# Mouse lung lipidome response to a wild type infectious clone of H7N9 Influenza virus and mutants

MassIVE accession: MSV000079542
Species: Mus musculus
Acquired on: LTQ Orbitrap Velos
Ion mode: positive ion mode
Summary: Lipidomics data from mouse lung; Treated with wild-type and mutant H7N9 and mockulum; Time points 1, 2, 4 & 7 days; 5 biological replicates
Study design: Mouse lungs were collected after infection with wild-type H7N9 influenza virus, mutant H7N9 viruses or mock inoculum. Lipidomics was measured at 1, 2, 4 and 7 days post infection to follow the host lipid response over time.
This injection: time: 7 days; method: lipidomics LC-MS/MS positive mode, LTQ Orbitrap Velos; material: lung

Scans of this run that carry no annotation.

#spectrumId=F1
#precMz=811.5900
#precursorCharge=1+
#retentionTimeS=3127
125.000,5 184.073,100 185.077,30
186.077,19

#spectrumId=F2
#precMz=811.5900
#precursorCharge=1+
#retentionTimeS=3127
184.004,100 184.993,33 185.990,18

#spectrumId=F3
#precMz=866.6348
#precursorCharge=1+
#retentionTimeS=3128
184.001,22 647.460,4 650.546,11
653.606,6 655.667,4 680.684,7
681.584,100 682.613,8 690.650,5
725.631,75 736.527,6 790.737,9
792.591,7 806.682,17 807.685,15
808.587,30 830.598,9 831.777,4
848.674,39 849.604,6 858.128,5

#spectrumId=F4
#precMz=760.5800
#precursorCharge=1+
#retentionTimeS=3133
184.024,100 185.003,27 186.007,11

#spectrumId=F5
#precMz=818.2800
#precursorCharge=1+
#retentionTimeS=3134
184.092,28 281.056,31 297.083,5
341.124,11 355.130,32 371.164,29
429.112,57 445.221,36 503.130,100
519.132,16 632.886,4 633.760,5
649.694,7 675.690,8 676.603,83
677.630,51 740.697,19 741.350,44
754.552,4 755.273,18 758.644,5
759.668,7 799.689,4 800.635,5

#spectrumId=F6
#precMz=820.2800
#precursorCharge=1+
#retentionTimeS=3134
183.999,100 185.027,5 269.032,5
281.003,23 282.002,21 283.099,16
355.074,23 356.094,8 357.126,11
371.136,16 373.134,14 429.144,29
430.178,21 431.114,49 445.229,14
446.182,15 447.138,24 503.119,38
504.140,36 505.149,93 520.442,7
521.145,19 620.661,7 635.620,7
636.885,6 637.527,5 678.570,10
743.073,98 757.201,31 757.999,7
760.647,24 761.638,51 801.715,20
802.582,36 803.404,5 811.621,5

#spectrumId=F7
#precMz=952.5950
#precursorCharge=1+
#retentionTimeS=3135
256.259,15 354.224,7 444.381,17
497.354,9 524.355,11 617.442,10
622.614,11 623.798,9 658.913,22
664.549,12 680.533,8 698.783,8
720.609,10 738.645,11 748.730,13
752.618,15 758.680,16 759.439,22
767.613,8 768.730,9 769.831,25
804.484,12 808.629,10 810.918,7
811.693,8 832.689,15 834.773,11
859.451,7 868.332,14 878.669,7
893.595,71 909.950,14 918.703,14
934.708,100 935.461,8 944.384,19

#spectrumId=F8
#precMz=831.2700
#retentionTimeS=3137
647.547,15 648.545,8 771.556,100
772.526,49

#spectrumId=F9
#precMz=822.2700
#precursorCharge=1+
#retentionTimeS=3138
184.010,100 185.049,8 198.098,10
281.063,8 282.046,8 282.991,14
357.042,10 373.211,13 430.138,9
431.182,36 432.225,11 433.152,12
447.226,9 448.190,7 449.185,11
504.071,10 505.122,46 506.079,23
507.069,45 523.220,7 605.647,29
637.644,17 638.594,22 639.543,14
650.583,7 681.545,8 744.273,12
745.173,55 748.634,8 759.219,33
762.502,83 763.527,48 764.507,7
786.536,9 803.653,25 804.566,62

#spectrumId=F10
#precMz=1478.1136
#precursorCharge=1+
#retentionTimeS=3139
720.591,86 734.595,11 758.594,100
772.620,14 903.615,5 941.626,6
1419.104,5

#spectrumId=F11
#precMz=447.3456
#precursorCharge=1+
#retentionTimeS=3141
85.118,16 99.100,12 141.057,66
148.966,4 289.057,100 307.138,34
431.075,8

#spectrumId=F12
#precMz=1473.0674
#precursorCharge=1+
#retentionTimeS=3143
549.759,12 666.473,13 692.669,5
702.720,8 715.758,8 716.573,40
720.767,5 730.676,8 732.775,20
734.701,8 742.649,75 746.758,8
754.810,52 756.563,10 758.721,100
768.776,6 769.780,14 783.621,7
798.619,13 808.721,22 823.864,5
863.774,14 898.892,6 925.713,31
949.791,8 1216.838,8 1217.911,7
1256.064,14 1284.111,13 1312.171,5
1333.402,8 1340.691,15 1389.944,11
1415.274,17 1457.485,10

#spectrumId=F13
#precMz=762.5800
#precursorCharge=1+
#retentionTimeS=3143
120.966,9 125.000,4 164.008,13
184.073,100 185.077,34 186.078,35
187.081,8 599.503,6 621.485,25

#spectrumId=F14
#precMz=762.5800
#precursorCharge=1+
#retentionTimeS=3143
184.005,51 184.994,21 186.000,21
187.018,4 621.522,100 639.556,7
719.477,100

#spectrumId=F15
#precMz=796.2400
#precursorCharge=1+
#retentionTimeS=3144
162.956,8 184.073,100 185.077,6
198.088,6 613.479,11

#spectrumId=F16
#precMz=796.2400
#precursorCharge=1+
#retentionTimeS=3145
184.029,14 431.195,5 433.199,5
506.204,6 507.101,13 508.148,7
509.178,8 613.529,4 736.555,9
737.527,100 746.535,9 747.232,34
761.330,15 777.774,4

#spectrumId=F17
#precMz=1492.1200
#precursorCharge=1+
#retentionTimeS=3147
732.610,53 733.595,83 734.600,51
746.660,8 747.696,16 748.718,9
758.625,59 759.623,100 760.590,54
772.567,7 773.641,16 774.680,7
916.661,6 942.719,6 1433.229,9

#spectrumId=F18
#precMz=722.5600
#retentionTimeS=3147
146.982,7 184.073,100 185.077,25
186.078,11 598.488,6

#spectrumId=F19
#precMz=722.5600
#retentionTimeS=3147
184.019,100 185.024,31 186.012,13
362.237,9 364.262,5 598.553,47
704.545,6

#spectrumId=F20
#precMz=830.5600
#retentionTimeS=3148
647.572,16 771.577,100 772.549,11

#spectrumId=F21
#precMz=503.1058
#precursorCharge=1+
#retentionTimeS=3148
125.000,5 147.065,9 149.045,100
163.016,9 167.055,18 184.073,8
221.084,20 239.094,7 264.268,25
265.272,4 281.051,63 299.062,73
326.965,12 341.018,10 344.976,46
359.028,16 415.036,28 443.255,21
444.259,6

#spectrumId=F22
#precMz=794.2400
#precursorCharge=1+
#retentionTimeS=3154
184.073,100 185.077,12

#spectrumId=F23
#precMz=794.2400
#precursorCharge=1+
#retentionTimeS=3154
183.987,56 185.041,11 281.063,4
282.993,9 355.104,5 356.216,4
357.117,7 371.097,4 372.142,6
373.152,10 374.129,8 430.178,8
431.089,13 432.095,8 433.178,12
447.093,9 448.209,4 449.151,6
503.200,4 504.163,6 505.140,33
506.150,19 507.164,24 523.130,6
625.659,11 650.571,4 651.683,23
652.556,85 653.544,100 735.554,8
744.550,21 745.272,66 746.144,4
759.241,30

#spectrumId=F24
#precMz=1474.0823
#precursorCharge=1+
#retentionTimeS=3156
690.780,5 705.000,5 707.473,6
716.768,11 717.716,57 718.757,76
720.685,35 732.048,7 732.789,15
734.540,5 742.542,9 744.840,12
754.918,12 756.738,24 758.667,100
759.608,32 760.412,8 772.701,22
773.890,8 782.820,6 797.459,5
844.811,5 941.790,35 942.819,62
1097.403,7 1372.926,5 1417.114,8

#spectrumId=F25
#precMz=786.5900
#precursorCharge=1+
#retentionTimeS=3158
184.008,100 184.992,23 185.979,7
645.594,10 743.457,11

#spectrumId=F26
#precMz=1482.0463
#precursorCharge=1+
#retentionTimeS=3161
125.000,4 184.073,100 185.077,20
186.077,11

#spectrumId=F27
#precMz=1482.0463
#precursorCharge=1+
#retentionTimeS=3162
625.621,9 720.675,20 721.622,57
722.626,87 723.710,60 724.704,19
734.709,7 735.743,14 736.702,20
737.760,6 758.706,25 759.624,55
760.711,100 761.648,66 762.722,39
766.599,17 773.612,6 774.619,7
775.715,14 905.844,5 907.724,10
942.632,8 945.855,5 1422.263,6
1423.165,30

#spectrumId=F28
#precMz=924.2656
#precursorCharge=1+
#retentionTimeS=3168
267.167,7 322.108,8 341.094,12
355.164,13 356.269,4 371.192,4
372.152,11 386.113,6 429.229,20
430.210,20 445.328,10 519.138,5
537.359,5 584.085,5 642.500,6
668.368,6 742.764,8 758.881,12
865.666,19 874.148,8 890.198,100
906.726,10

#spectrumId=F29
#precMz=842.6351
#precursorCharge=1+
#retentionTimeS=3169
183.974,24 655.654,10 656.616,17
657.621,100 701.654,86 782.618,6
783.615,26 784.633,15 824.729,15

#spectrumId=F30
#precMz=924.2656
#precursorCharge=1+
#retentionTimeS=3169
341.123,10 355.125,19 371.119,12
429.090,47 445.189,10 526.349,6
864.604,13 887.731,10 889.218,100

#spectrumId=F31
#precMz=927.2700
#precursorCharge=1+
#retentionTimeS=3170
282.062,6 353.072,14 355.118,7
356.161,7 357.006,9 371.188,9
372.178,5 429.120,5 430.209,5
431.175,9 432.186,11 446.212,5
447.089,8 504.316,7 867.611,9
868.689,5 890.791,8 892.124,100
909.740,9

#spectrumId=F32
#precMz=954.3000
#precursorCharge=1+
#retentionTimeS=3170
266.950,18 268.115,5 269.047,7
281.116,21 282.158,9 283.196,5
327.047,5 341.049,17 342.008,18
343.095,7 355.145,56 356.031,39
357.143,40 371.089,47 372.185,22
373.133,22 429.090,92 430.120,49
431.143,100 445.347,21 446.193,19
447.081,16 503.336,5 505.162,17
520.122,11 521.265,14 577.338,4
579.215,8 594.254,8 653.174,8
772.868,4 875.614,6 889.508,7
891.099,92 935.837,4

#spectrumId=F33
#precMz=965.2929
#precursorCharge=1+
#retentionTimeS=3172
281.109,5 343.197,13 363.110,15
654.964,7 722.126,5 748.482,8
754.152,7 780.844,7 782.796,100
812.483,11 870.486,15 882.706,9
901.990,12 906.666,14 947.205,25
947.927,40

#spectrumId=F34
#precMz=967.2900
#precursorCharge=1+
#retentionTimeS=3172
317.020,14 355.773,11 430.951,8
521.474,10 523.542,18 784.762,100
785.703,19 799.401,5 800.739,6
819.389,9 852.521,37 924.570,22
948.897,26 950.157,14

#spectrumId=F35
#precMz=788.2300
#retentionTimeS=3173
183.987,91 184.979,32 185.976,25
187.076,4 355.089,6 371.052,9
603.584,13 647.506,95 665.635,5
728.545,7 745.459,100 770.733,5

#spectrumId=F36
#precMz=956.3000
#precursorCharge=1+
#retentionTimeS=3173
266.979,9 269.061,7 281.127,12
282.104,7 332.134,7 341.098,17
342.015,12 343.041,11 343.971,8
355.129,33 356.132,47 357.165,28
358.004,17 359.134,15 370.999,22
372.035,18 373.082,19 374.193,9
429.174,27 430.179,38 431.086,83
432.248,27 433.133,20 445.018,9
446.366,18 447.194,16 448.212,8
504.981,6 523.471,7 612.780,5
613.698,6 632.780,5 892.186,15
893.333,100 897.730,6 938.367,8

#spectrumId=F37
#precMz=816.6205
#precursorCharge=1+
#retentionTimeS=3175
184.047,4 631.618,11 675.608,100
758.650,21 798.659,5

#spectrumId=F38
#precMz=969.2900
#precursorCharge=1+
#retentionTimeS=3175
281.199,15 296.120,57 318.951,67
353.025,28 422.287,19 492.140,62
524.988,13 639.337,10 645.235,55
675.503,23 763.653,44 765.621,56
785.893,16 786.651,100 805.555,26
933.610,37 941.609,67 951.733,91

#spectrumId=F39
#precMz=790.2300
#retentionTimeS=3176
184.045,30 550.474,5 605.629,20
648.678,6 649.581,100 746.536,5

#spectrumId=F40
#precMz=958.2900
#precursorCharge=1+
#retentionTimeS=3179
207.174,17 268.998,14 269.983,16
282.134,18 283.041,32 286.018,21
343.047,17 344.129,26 356.197,18
357.133,72 358.097,52 359.070,26
371.089,17 372.174,21 373.193,40
374.186,32 418.945,16 431.250,90
432.208,97 433.112,69 434.167,44
445.100,15 449.213,19 481.391,16
504.260,14 506.362,14 507.279,29
521.266,27 524.137,39 583.088,13
806.849,17 894.305,39 895.290,100
898.483,16 939.931,32 940.671,26
